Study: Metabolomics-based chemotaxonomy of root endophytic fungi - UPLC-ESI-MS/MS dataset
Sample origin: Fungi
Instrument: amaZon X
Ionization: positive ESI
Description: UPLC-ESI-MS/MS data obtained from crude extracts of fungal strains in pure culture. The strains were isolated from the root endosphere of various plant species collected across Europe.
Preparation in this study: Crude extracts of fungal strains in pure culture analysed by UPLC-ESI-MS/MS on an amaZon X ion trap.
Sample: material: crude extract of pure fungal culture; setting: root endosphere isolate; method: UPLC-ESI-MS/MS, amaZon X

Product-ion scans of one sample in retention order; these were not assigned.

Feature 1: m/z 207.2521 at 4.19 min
189.0665 [100] / 188.1386 [68] / 161.0532 [62] / 137.0843 [59] / 113.1071 [53] / 149.8965 [42] / 165.0835 [41] / 150.9904 [41] / 102.8683 [38] / 191.1160 [35] / 124.0217 [34] / 179.1072 [34] / 187.0529 [32] / 174.9885 [30] / 147.0222 [25] / 138.8916 [11]

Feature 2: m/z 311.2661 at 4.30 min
293.0286 [100] / 275.0188 [50] / 249.1196 [24] / 221.0430 [22] / 292.0602 [21] / 294.0820 [20] / 250.0068 [18] / 247.0032 [16] / 291.0746 [15] / 177.0988 [12] / 251.0187 [11] / 257.1168 [8] / 278.9421 [8] / 276.0299 [6] / 248.0704 [6] / 288.9598 [6] / 145.0844 [5] / 199.1143 [5] / 222.9983 [4] / 273.0933 [4] / 261.0844 [4] / 155.0332 [4] / 264.0139 [4] / 267.1902 [4] / 296.1276 [3] / 265.0667 [3] / 253.0530 [3] / 283.2126 [3]

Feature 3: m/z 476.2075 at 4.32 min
459.2196 [100] / 457.9354 [68] / 459.9619 [39] / 460.1993 [33] / 439.9113 [15] / 446.9252 [12] / 457.0455 [11] / 441.0965 [10] / 419.0220 [10] / 438.9174 [9] / 441.9952 [7] / 358.2033 [6] / 445.2181 [6] / 416.9240 [6] / 432.0868 [5] / 442.9642 [4] / 457.4721 [4] / 319.0682 [4] / 466.9203 [4] / 370.9774 [4] / 413.8148 [4] / 431.0167 [4] / 379.1314 [4] / 177.0843 [4] / 428.9294 [4] / 430.1021 [4] / 390.4827 [4] / 354.1476 [4]

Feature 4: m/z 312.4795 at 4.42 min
177.0249 [100] / 295.0587 [28] / 145.0205 [16] / 252.9797 [12] / 178.0143 [10] / 277.0077 [9] / 188.0517 [4] / 251.1100 [3]

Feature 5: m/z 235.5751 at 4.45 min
191.0556 [100] / 193.0735 [66] / 216.9407 [66] / 150.9379 [43] / 215.1612 [39] / 158.9920 [30] / 161.0237 [30] / 212.1476 [27] / 204.1156 [26] / 199.1041 [21] / 198.8074 [17] / 175.0721 [17] / 139.9594 [16] / 217.1104 [14] / 172.0528 [14] / 218.9025 [13] / 163.0213 [11] / 173.0839 [11] / 175.9594 [11] / 216.2260 [11] / 100.9904 [10] / 205.0531 [10] / 135.0837 [9] / 159.1089 [9] / 181.1161 [8] / 174.0886 [8] / 171.0842 [8] / 150.0218 [7]

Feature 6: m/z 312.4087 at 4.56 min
293.0719 [100] / 275.0469 [42] / 267.0714 [21] / 177.0246 [20] / 223.0467 [19] / 247.0553 [18] / 221.0164 [17] / 295.0160 [17] / 294.0798 [13] / 251.0086 [10] / 277.0300 [8] / 276.0295 [6] / 196.9358 [5] / 231.0562 [4] / 235.0363 [4] / 225.0270 [3] / 249.1028 [3] / 257.0423 [3] / 252.0166 [3] / 145.0126 [3] / 248.0901 [3] / 191.0410 [3] / 224.0587 [3] / 173.0353 [2] / 178.0769 [2] / 222.0111 [2]

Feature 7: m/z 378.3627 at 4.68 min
359.0348 [100] / 350.0783 [29] / 334.0633 [27] / 359.9573 [22] / 360.1412 [15] / 333.0488 [15] / 343.0982 [13] / 361.1194 [13] / 331.1144 [11] / 332.1084 [11] / 362.1411 [10] / 322.0189 [9] / 354.0087 [9] / 301.0568 [8] / 351.0793 [8] / 346.1959 [8] / 234.9205 [8] / 335.0750 [7] / 278.0287 [7] / 289.8978 [7] / 348.1971 [6] / 252.9815 [6] / 192.9641 [6] / 317.1763 [6] / 267.0757 [6] / 355.3558 [6] / 341.9697 [5] / 375.3990 [5]

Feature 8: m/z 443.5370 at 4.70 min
426.0783 [100] / 424.0928 [96] / 427.0883 [81] / 425.0425 [79] / 415.1308 [62] / 411.1161 [35] / 407.0320 [34] / 313.9882 [30] / 381.0533 [27] / 397.9291 [25] / 412.0500 [24] / 416.0427 [23] / 374.2428 [23] / 382.1302 [22] / 429.7904 [19] / 177.0800 [19] / 268.9429 [18] / 408.1003 [17] / 319.0219 [17] / 328.9612 [17] / 399.0576 [17] / 312.1453 [15] / 396.0637 [15] / 282.1358 [14] / 397.0345 [14] / 409.0184 [14] / 414.0501 [14] / 273.0181 [14]

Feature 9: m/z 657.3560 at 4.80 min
639.1265 [100] / 640.0891 [31] / 621.1568 [12] / 622.1378 [10] / 504.1109 [9] / 486.0897 [8] / 487.0759 [8] / 639.4819 [3] / 505.1646 [3] / 638.2018 [2]

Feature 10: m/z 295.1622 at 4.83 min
277.0952 [100] / 275.0909 [45] / 276.0120 [38] / 246.9970 [21] / 278.1327 [21] / 177.0494 [20] / 221.0553 [19] / 248.1150 [19] / 259.1490 [16] / 223.0410 [16] / 233.0920 [12] / 209.0490 [11] / 261.0386 [11] / 249.0789 [10] / 215.0618 [9] / 259.8062 [8] / 117.9905 [8] / 234.8389 [8] / 230.0146 [7] / 153.1154 [7] / 161.1163 [6] / 195.0481 [6] / 149.1780 [6] / 283.8968 [6] / 155.0219 [5] / 262.0219 [5] / 216.0488 [5] / 263.2092 [5]

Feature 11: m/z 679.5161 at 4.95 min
661.0940 [100] / 662.0164 [37] / 660.1115 [34] / 642.0448 [31] / 643.9452 [28] / 662.9214 [24] / 534.0554 [22] / 548.3743 [16] / 643.0475 [15] / 659.8670 [14] / 645.0020 [14] / 633.8018 [13] / 661.3639 [13] / 662.2535 [13] / 635.0067 [13] / 508.0930 [13] / 510.2530 [12] / 538.9030 [11] / 434.0032 [11] / 536.0462 [11] / 549.3566 [11] / 536.8682 [11] / 631.9645 [10] / 649.0183 [10] / 533.8159 [9] / 641.0955 [9] / 399.1206 [9] / 517.0692 [9]

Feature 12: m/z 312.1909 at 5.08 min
249.1359 [100] / 293.0412 [50] / 177.0233 [17] / 250.0724 [11] / 294.0220 [10] / 292.0816 [9] / 145.0374 [8] / 208.9793 [8] / 251.0177 [6] / 247.0159 [6] / 275.0154 [6] / 237.0764 [5] / 279.0851 [4] / 199.9548 [4] / 168.9146 [4] / 291.1047 [4] / 251.1678 [4] / 221.0550 [4] / 268.1313 [4] / 276.1302 [3] / 185.1840 [3] / 175.0323 [3] / 283.0840 [3] / 265.1883 [3] / 178.0757 [3] / 277.0334 [3] / 295.0995 [3] / 231.0532 [3]
